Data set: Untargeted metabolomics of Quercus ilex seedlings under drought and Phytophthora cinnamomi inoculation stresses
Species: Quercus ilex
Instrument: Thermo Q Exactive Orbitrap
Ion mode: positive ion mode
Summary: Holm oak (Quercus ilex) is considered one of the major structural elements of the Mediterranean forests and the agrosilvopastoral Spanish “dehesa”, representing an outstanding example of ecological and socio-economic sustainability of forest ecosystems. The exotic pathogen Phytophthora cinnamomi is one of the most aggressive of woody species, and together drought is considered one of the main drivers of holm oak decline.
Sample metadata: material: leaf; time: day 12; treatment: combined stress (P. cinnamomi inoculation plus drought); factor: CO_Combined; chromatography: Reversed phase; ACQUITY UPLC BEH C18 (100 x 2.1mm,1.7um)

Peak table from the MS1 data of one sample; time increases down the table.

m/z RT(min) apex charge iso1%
149.9608 2.08 6.3e6 - -
143.9588 2.09 1.4e6 - -
177.9556 2.12 1.6e6 - -
129.0544 2.12 5.6e6 - -
167.9713 2.12 1.7e6 - -
116.9857 2.13 2.9e6 - -
229.9270 2.13 1.8e6 - -
145.0857 2.17 8.4e6 1 8
167.0676 2.17 5.9e6 - -
116.9857 2.17 2.6e6 - -
103.0388 2.17 2.0e6 - -
190.1435 2.17 1.6e6 1 10
161.9693 2.17 1.5e6 - -
127.0752 2.18 2.7e6 - -
184.9853 2.20 1.5e6 - -
197.0807 2.22 7.3e6 1 11
209.0806 2.22 5.2e6 1 11
429.1362 2.23 3.7e6 1 20
227.0911 2.23 2.9e6 1 11
424.1808 2.23 2.7e6 1 18
327.0707 2.23 1.5e6 1 16
171.0285 2.23 1.4e6 - -
116.9857 2.23 2.8e6 - -
116.9857 2.29 2.9e6 - -
116.9857 2.32 3.0e6 - -
102.9701 2.32 2.3e6 - -
116.9857 2.36 3.2e6 - -
129.0544 2.40 5.0e6 - -
200.0915 2.47 7.9e6 1 10
171.0622 2.47 1.4e6 - -
180.0628 2.51 5.4e6 - -
203.1388 2.53 1.9e6 1 11
112.0755 2.53 1.5e6 1 8
185.0417 2.53 4.6e6 1 7
175.0363 2.56 2.5e6 - -
123.0438 2.56 2.2e6 1 9
153.0544 2.56 2.0e6 - -
137.0595 2.57 2.2e6 1 9
134.9963 2.61 2.2e6 - -
177.9920 2.62 1.4e6 - -
303.0860 2.65 4.5e6 1 18
104.9632 2.66 2.5e6 - -
157.0833 2.68 1.8e6 - -
281.1064 2.69 3.3e6 1 12
200.0915 2.72 1.9e6 1 12
817.1087 2.72 1.5e6 1 42
471.0189 2.75 1.5e6 - -
421.1675 2.77 2.1e6 1 18
453.1385 2.78 1.8e6 1 23
437.1074 2.79 8.3e6 1 21
134.9963 2.79 2.4e6 - -
459.0892 2.79 1.8e6 1 20
143.0337 2.80 1.5e6 - -
102.9701 2.80 1.9e6 - -
303.1047 2.80 1.7e6 1 14
443.1589 2.81 1.8e6 1 21
482.1287 2.84 5.9e6 1 25
313.0550 2.84 5.2e6 1 14
487.0841 2.84 3.6e6 1 22
421.0760 2.84 2.4e6 1 24
753.1654 2.84 2.1e6 1 42
465.1022 2.84 2.1e6 1 26
770.1919 2.84 1.7e6 1 39
447.0916 2.84 1.5e6 1 24
145.0857 2.89 8.2e6 1 8
167.0676 2.89 4.9e6 1 7
127.0752 2.89 3.2e6 - -
206.0446 2.90 6.8e6 1 10
134.9963 2.93 2.6e6 - -
190.0860 2.95 1.4e6 1 12
883.2068 2.96 1.6e6 1 52
132.9580 2.98 2.3e6 - -
368.0973 2.99 1.3e7 1 17
141.9584 2.99 2.1e6 - -
157.0833 3.00 4.7e6 1 7
595.1438 3.00 3.2e6 1 30
404.1546 3.02 2.2e6 1 20
332.1335 3.02 1.6e6 1 15
102.1275 3.03 2.1e6 - -
384.1144 3.04 1.9e6 1 11
421.1124 3.05 2.1e6 1 23
591.1490 3.05 1.7e6 1 34
601.1308 3.08 4.4e6 1 31
427.1018 3.08 3.0e6 1 23
151.0387 3.08 2.1e6 - -
102.9700 3.11 1.6e6 - -
229.1067 3.11 1.5e6 1 13
867.2116 3.11 4.7e6 1 49
134.9962 3.12 2.8e6 - -
173.0285 3.12 4.4e6 - -
196.0027 3.12 3.7e6 - -
102.9700 3.14 1.8e6 - -
146.0598 3.15 3.8e6 - -
272.1964 3.15 3.5e6 1 16
367.1494 3.15 3.4e6 - -
159.0914 3.15 2.8e6 1 11
144.0805 3.15 2.1e6 - -
118.0648 3.15 2.0e6 - -
132.0805 3.15 1.8e6 1 8
141.0543 3.16 3.6e6 1 8
385.1122 3.16 2.8e6 1 22
231.1699 3.16 2.7e6 1 12
589.2018 3.16 2.6e6 1 33
783.2384 3.16 1.8e6 1 44
337.0911 3.16 1.7e6 1 15
102.9700 3.16 1.7e6 - -
430.1700 3.17 3.5e6 1 20
407.0942 3.17 3.4e6 1 21
402.1388 3.17 2.3e6 1 21
421.1673 3.18 4.6e6 1 17
226.1909 3.19 1.4e6 1 15
102.0911 3.22 5.8e6 1 6
192.0652 3.23 6.0e6 - -
601.1306 3.25 7.2e6 1 33
127.0387 3.25 6.4e6 - -
577.1331 3.25 3.2e6 - -
156.1016 3.25 2.8e6 1 10
245.0440 3.25 1.8e6 1 17
347.1307 3.25 1.5e6 1 16
539.1863 3.25 2.2e6 1 29
234.2060 3.26 1.6e6 1 15
188.1642 3.26 1.5e6 1 12
153.1271 3.27 1.2e7 1 11
206.1748 3.27 2.6e6 1 10
135.1166 3.27 6.7e6 1 11
211.1301 3.27 3.1e6 1 12
102.9700 3.29 1.6e6 - -
134.9962 3.30 2.7e6 - -
578.1398 3.30 2.0e6 2 58
276.1074 3.30 1.5e6 1 12
157.0832 3.30 2.4e6 1 6
123.1166 3.31 1.5e6 1 11
169.1220 3.32 3.8e6 1 11
227.1250 3.32 5.6e6 1 11
185.0778 3.32 4.0e6 1 7
361.1099 3.32 3.7e6 1 13
151.1115 3.32 1.6e6 1 11
144.0805 3.35 5.8e6 1 10
161.1070 3.35 1.6e6 1 9
102.9700 3.35 1.5e6 - -
224.0913 3.36 2.2e6 1 11
437.1071 3.36 2.3e6 1 24
251.0886 3.37 7.8e6 1 12
333.1151 3.37 1.6e6 1 14
211.0963 3.37 1.5e6 1 13
229.1067 3.37 1.4e6 1 12
137.0595 3.37 2.7e6 1 9
311.1597 3.38 3.2e6 1 16
102.9700 3.38 1.5e6 - -
149.0119 3.39 3.8e6 - -
134.9962 3.39 3.1e6 - -
243.0860 3.39 1.8e6 1 12
391.1017 3.40 1.8e6 1 23
307.1682 3.41 2.8e6 1 13
722.1728 3.42 1.8e6 2 78
116.9857 3.43 7.7e6 - -
377.1412 3.43 3.3e6 1 14
373.1826 3.43 1.6e6 1 19
302.1230 3.43 7.5e6 1 14
324.1050 3.43 4.2e6 1 14
136.0731 3.43 3.3e6 1 6
495.1676 3.43 3.1e6 1 19
133.0344 3.43 2.3e6 - -
593.1281 3.45 2.0e6 1 33
123.0434 3.45 1.9e6 - -
374.1438 3.45 1.8e6 1 24
151.1115 3.45 1.6e6 1 11
211.0574 3.46 7.1e6 1 9
169.1220 3.46 1.9e6 1 13
435.1830 3.46 1.6e6 1 19
867.2117 3.47 7.4e6 1 50
347.1809 3.47 1.8e6 - -
87.0803 3.48 4.5e6 - -
200.0915 3.48 2.4e6 - -
293.4531 3.48 1.8e6 - -
121.0643 3.48 7.2e6 1 8
375.0377 3.48 1.4e6 - -
307.1673 3.49 1.6e6 - -
121.0646 3.49 7.4e6 1 8
634.0755 3.49 1.8e6 1 43
603.1460 3.49 1.4e6 - -
153.0543 3.50 6.6e6 1 9
235.0935 3.50 3.1e6 1 10
293.4469 3.50 2.9e6 - -
455.0983 3.50 2.5e6 2 45
359.1303 3.50 1.9e6 - -
391.0105 3.50 1.9e6 - -
135.0438 3.50 1.6e6 - -
258.1696 3.50 1.0e7 1 18
579.1489 3.50 9.1e6 1 35
165.0543 3.50 8.0e6 1 10
273.0754 3.50 4.8e6 1 20
503.1905 3.50 3.0e6 1 34
72.7703 3.50 2.9e6 - -
581.1653 3.50 1.6e6 1 41
119.0488 3.50 1.5e6 1 13
336.1435 3.50 1.4e6 - -
151.0386 3.51 1.8e6 1 13
288.7444 3.51 1.5e6 - -
293.4565 3.51 1.4e6 - -
391.1568 3.51 5.3e6 1 15
129.0543 3.51 3.7e6 1 9
169.0492 3.51 1.9e6 1 16
335.1313 3.52 9.2e6 1 13
147.0437 3.52 7.5e6 1 12
118.0860 3.52 5.6e6 - -
207.0648 3.52 1.5e6 - -
156.1016 3.52 3.3e6 1 13
339.1070 3.53 2.7e6 1 15
173.9845 3.53 1.6e6 - -
227.1249 3.53 4.9e6 1 11
187.1325 3.53 1.7e6 - -
346.1853 3.54 1.7e6 1 17
465.1571 3.54 1.1e7 1 19
318.1543 3.54 3.6e6 1 14
164.9842 3.54 2.7e6 - -
132.9580 3.54 2.2e6 - -
179.0700 3.54 1.5e6 - -
323.1096 3.55 2.7e6 1 15
137.0595 3.55 3.8e6 1 9
211.0573 3.55 2.6e6 1 9
137.0707 3.55 2.2e6 1 7
261.1305 3.55 1.7e6 - -
203.1275 3.58 2.7e6 - -
243.1199 3.58 1.9e6 1 13
391.1382 3.59 1.4e6 1 24
395.1443 3.60 3.4e6 1 18
163.0751 3.60 3.1e6 1 11
131.0490 3.60 1.9e6 1 10
102.9700 3.60 1.6e6 - -
213.0755 3.60 3.2e6 1 12
361.1100 3.60 2.1e6 1 14
116.9857 3.62 8.8e6 - -
325.1254 3.64 2.5e6 1 15
563.1543 3.64 1.2e7 1 32
581.1647 3.64 5.7e6 1 31
134.9963 3.65 3.4e6 - -
213.1120 3.65 1.5e6 1 11
427.1569 3.66 2.3e6 1 19
189.0519 3.67 3.9e6 1 9
167.0701 3.68 1.2e7 1 10
357.2856 3.68 3.6e6 1 20
207.0625 3.69 2.5e6 1 9
225.1482 3.69 1.4e6 1 15
389.1413 3.69 1.9e6 1 17
197.0780 3.70 1.7e6 1 8
417.1362 3.70 1.5e6 1 17
209.1534 3.71 9.1e6 1 14
429.2089 3.71 5.4e6 1 20
305.0652 3.71 2.4e6 1 16
227.1249 3.71 1.7e6 1 10
595.1439 3.71 3.8e6 1 32
115.0752 3.72 1.7e6 - -
165.0908 3.72 1.4e6 - -
134.9963 3.73 3.6e6 - -
259.1650 3.73 2.8e6 1 14
347.1309 3.74 7.0e6 1 14
243.1700 3.75 2.8e6 1 13
265.1519 3.75 1.8e6 1 15
425.1049 3.75 1.0e7 1 19
209.0807 3.75 9.4e6 1 12
227.0911 3.75 5.7e6 1 14
107.0489 3.75 5.2e6 1 9
420.1495 3.76 7.5e6 1 19
385.1124 3.76 5.2e6 1 18
244.1540 3.76 3.3e6 1 13
221.0782 3.76 1.1e7 1 10
199.0963 3.76 6.3e6 1 11
883.2068 3.77 1.6e6 1 51
154.0860 3.77 4.4e6 1 8
134.9962 3.77 3.6e6 - -
294.1785 3.77 3.1e6 1 13
304.1387 3.78 5.5e6 1 15
281.1491 3.78 4.1e6 1 17
272.1965 3.78 2.5e6 1 13
262.2009 3.78 2.0e6 1 12
303.1223 3.78 3.8e6 1 17
326.1206 3.78 3.1e6 1 15
267.1563 3.78 2.8e6 1 13
191.1427 3.78 1.4e6 1 19
137.0595 3.79 1.2e7 1 9
273.1117 3.79 1.8e6 1 16
123.0438 3.80 2.9e6 1 7
267.0835 3.80 1.5e6 1 14
479.1728 3.81 7.6e6 1 20
507.1102 3.81 5.4e6 1 22
421.1122 3.81 1.5e6 1 19
391.1568 3.81 3.2e6 1 18
265.1407 3.81 2.1e6 1 13
288.2165 3.81 1.4e6 1 17
181.9869 3.82 1.5e6 - -
443.1517 3.82 3.0e6 1 20
217.0968 3.82 1.5e6 1 15
263.1250 3.83 3.9e6 1 15
227.0910 3.83 3.2e6 - -
286.2009 3.83 2.0e6 1 15
213.1119 3.83 1.6e6 1 12
121.0646 3.83 1.6e6 1 10
147.0438 3.84 6.3e6 - -
223.1326 3.84 6.0e6 1 15
463.1567 3.84 3.3e6 1 25
179.0336 3.84 2.5e6 1 9
179.0700 3.85 2.8e6 1 11
243.1199 3.85 2.0e6 1 12
393.0786 3.86 2.5e6 1 18
229.1406 3.86 1.7e6 - -
199.0574 3.86 6.2e6 1 7
167.0701 3.86 4.5e6 1 10
251.0886 3.86 3.5e6 1 12
229.1067 3.86 3.4e6 1 13
211.0962 3.86 3.1e6 1 11
373.1827 3.86 3.1e6 1 18
131.0701 3.86 1.5e6 - -
455.1516 3.87 2.8e6 1 21
450.1963 3.87 1.6e6 1 21
271.1172 3.87 1.7e6 1 16
197.0779 3.87 1.5e6 - -
267.1563 3.89 9.5e6 1 12
867.2118 3.89 9.1e6 1 47
406.1102 3.89 6.1e6 1 18
222.0757 3.89 5.5e6 1 12
191.1427 3.89 4.1e6 1 13
367.1680 3.89 3.0e6 1 25
167.1428 3.89 2.6e6 1 11
151.1115 3.89 2.5e6 1 13
227.1637 3.89 2.2e6 1 14
262.2009 3.89 1.9e6 1 16
225.1093 3.89 1.7e6 1 10
133.1009 3.89 1.6e6 1 14
185.1172 3.89 1.5e6 - -
333.1327 3.89 1.4e6 1 18
493.1672 3.90 3.9e6 1 26
317.1015 3.90 1.6e6 1 21
187.1326 3.90 1.6e6 - -
153.1271 3.90 4.8e6 1 12
227.1249 3.90 4.2e6 1 11
135.1166 3.90 2.5e6 1 11
129.0544 3.91 3.8e6 - -
156.1017 3.91 2.2e6 1 9
179.0336 3.93 4.4e6 1 11
116.9857 3.93 1.1e7 - -
225.1482 3.94 1.8e6 1 14
288.2166 3.94 3.2e6 1 14
260.1854 3.94 2.6e6 1 14
315.0707 3.94 2.4e6 1 16
441.1361 3.94 2.4e6 1 18
169.0494 3.95 1.9e6 - -
204.0653 3.96 1.4e6 1 12
467.1883 3.96 1.2e7 1 23
449.1624 3.96 1.5e6 1 20
462.2327 3.97 2.8e6 1 24
247.1326 3.97 2.1e6 1 17
427.1955 3.97 1.6e6 1 25
477.0997 3.97 1.4e6 1 24
131.0701 3.97 9.4e6 1 6
177.0755 3.97 3.1e6 1 7
281.1469 3.97 2.6e6 1 13
194.1022 3.97 2.5e6 - -
259.1650 3.97 2.0e6 1 15
116.9857 3.98 1.1e7 - -
373.1828 3.98 1.9e6 1 18
731.1599 3.99 6.4e6 1 42
441.0811 3.99 3.8e6 1 27
429.2091 3.99 1.6e6 1 18
344.1336 4.00 2.7e6 1 17
403.1570 4.00 2.0e6 1 16
417.1363 4.00 1.6e6 1 17
438.1025 4.01 3.7e6 1 20
405.1727 4.01 2.4e6 1 17
501.1572 4.01 2.3e6 1 21
163.0751 4.01 2.3e6 1 11
349.0890 4.01 2.2e6 1 16
167.0675 4.01 1.6e6 - -
116.9857 4.01 1.2e7 - -
185.0807 4.01 8.0e6 1 9
347.1332 4.01 2.0e6 1 15
135.1166 4.02 9.2e6 1 11
216.0878 4.02 3.4e6 1 13
581.1647 4.02 3.4e6 1 33
421.1123 4.02 2.8e6 1 24
461.1048 4.02 2.0e6 1 23
305.1567 4.02 1.8e6 1 14
109.1010 4.02 1.6e6 1 9
360.1438 4.02 1.3e7 - -
281.0994 4.03 1.3e7 1 13
386.1593 4.03 4.3e6 - -
259.1173 4.03 3.0e6 1 13
167.0701 4.03 1.7e6 1 13
310.1468 4.03 4.0e6 1 17
304.1751 4.03 1.5e6 - -
231.1125 4.04 3.2e6 1 15
134.9963 4.04 4.0e6 - -
227.1249 4.05 1.7e6 1 11
521.1833 4.05 1.4e6 - -
116.9857 4.06 1.2e7 - -
147.0438 4.06 4.2e6 1 9
179.0700 4.06 1.6e6 1 11
393.0787 4.06 1.4e6 1 17
351.1546 4.07 6.3e6 1 18
209.1146 4.07 5.6e6 1 11
